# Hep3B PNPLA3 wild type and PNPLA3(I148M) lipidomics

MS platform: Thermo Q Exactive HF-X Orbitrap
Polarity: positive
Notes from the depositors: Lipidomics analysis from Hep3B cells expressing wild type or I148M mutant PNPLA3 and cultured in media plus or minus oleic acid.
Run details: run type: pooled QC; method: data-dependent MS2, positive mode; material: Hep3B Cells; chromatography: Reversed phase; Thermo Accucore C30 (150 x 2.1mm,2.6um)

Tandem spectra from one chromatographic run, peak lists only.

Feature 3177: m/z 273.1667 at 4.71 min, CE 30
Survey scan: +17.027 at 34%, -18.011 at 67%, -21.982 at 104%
[273.1667,100%],
[215.0683,44%],
[215.0566,26%],
[205.9966,22%],
[111.0309,20%],
[53.0167,16%]

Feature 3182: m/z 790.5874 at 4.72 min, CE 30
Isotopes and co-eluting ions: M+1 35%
[767.8322,38%],
[746.3462,48%],
[719.7992,50%],
[642.7908,43%],
[597.4826,39%],
[574.3074,39%],
[552.5601,47%],
[529.1829,41%],
[499.4131,40%],
[302.7902,44%],
[238.8236,39%],
[202.7874,35%],
[161.1715,40%],
[150.8546,39%],
[141.9805,35%],
[94.8693,39%],
[89.0600,100%],
[65.8887,33%]

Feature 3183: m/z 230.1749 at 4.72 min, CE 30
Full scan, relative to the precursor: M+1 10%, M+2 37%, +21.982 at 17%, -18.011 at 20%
[230.1747,100%],
[213.1483,39%],
[213.1115,47%],
[207.2522,45%],
[192.9076,45%],
[170.1169,44%],
[156.1709,41%],
[122.0292,42%],
[72.0668,40%],
[68.0552,41%]

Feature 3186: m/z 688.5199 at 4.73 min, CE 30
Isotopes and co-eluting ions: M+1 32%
[606.0740,37%],
[580.9306,37%],
[223.0765,34%],
[214.1525,77%],
[214.1407,75%],
[148.0690,37%],
[133.1255,38%],
[89.0600,100%],
[83.8872,35%],
[79.9319,36%],
[61.9929,36%],
[56.9783,35%]

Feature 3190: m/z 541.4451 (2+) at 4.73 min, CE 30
[1075.6340,32%],
[950.9711,31%],
[769.0417,37%],
[537.7169,28%],
[483.1285,27%],
[466.0117,28%],
[367.2374,27%],
[338.5932,26%],
[310.2689,24%],
[214.1847,52%],
[214.1718,100%],
[196.8857,31%],
[192.4528,29%],
[133.0854,31%],
[127.4558,29%],
[125.6424,31%],
[93.3418,24%],
[89.0600,46%],
[87.4177,24%],
[85.8883,25%],
[83.5849,25%],
[80.8694,25%]

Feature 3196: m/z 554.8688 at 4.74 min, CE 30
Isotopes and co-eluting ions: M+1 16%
[426.7962,100%],
[302.7892,83%],
[269.1817,68%],
[259.2263,69%],
[226.1432,60%],
[157.1521,55%],
[147.0382,61%],
[101.9045,61%],
[88.0056,55%],
[82.0454,60%]

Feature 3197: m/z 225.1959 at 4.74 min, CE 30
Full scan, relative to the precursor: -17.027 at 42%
[225.1953,100%],
[214.6486,55%],
[189.9745,16%],
[164.4100,16%],
[154.3781,20%],
[140.5629,15%],
[89.5426,16%],
[56.3835,17%],
[56.2643,15%],
[55.2888,17%]

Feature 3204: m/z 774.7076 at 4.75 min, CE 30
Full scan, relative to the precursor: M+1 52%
[757.0272,22%],
[588.7073,22%],
[532.5260,20%],
[337.6699,21%],
[312.2650,19%],
[302.7851,70%],
[297.2280,21%],
[259.1833,21%],
[224.1881,19%],
[120.8400,22%],
[78.9788,18%],
[74.0969,100%],
[71.0946,20%],
[65.0637,23%]

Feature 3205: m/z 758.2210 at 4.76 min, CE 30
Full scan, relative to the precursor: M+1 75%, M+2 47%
[584.3567,81%],
[410.9488,74%],
[407.3222,70%],
[333.1138,73%],
[302.7943,100%],
[299.0597,88%],
[276.3366,87%],
[268.8996,73%],
[186.1332,73%],
[158.8534,72%],
[77.0580,66%]

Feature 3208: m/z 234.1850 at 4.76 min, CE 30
[234.1848,100%],
[232.0898,8%],
[211.1773,47%],
[211.1644,34%],
[175.8068,9%],
[62.0608,8%]

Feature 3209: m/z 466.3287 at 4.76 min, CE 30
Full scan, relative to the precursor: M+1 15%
[391.1662,51%],
[302.7921,68%],
[294.3151,100%],
[278.0550,49%],
[53.9980,38%]

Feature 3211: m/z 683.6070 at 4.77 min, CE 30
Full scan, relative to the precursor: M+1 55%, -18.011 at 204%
[653.4695,32%],
[641.8235,31%],
[384.3249,100%],
[355.2982,33%],
[351.8049,29%],
[302.7886,42%],
[239.8413,37%],
[239.2838,27%],
[163.1673,26%],
[131.0848,30%],
[105.0699,26%],
[104.1206,25%],
[73.1029,28%]
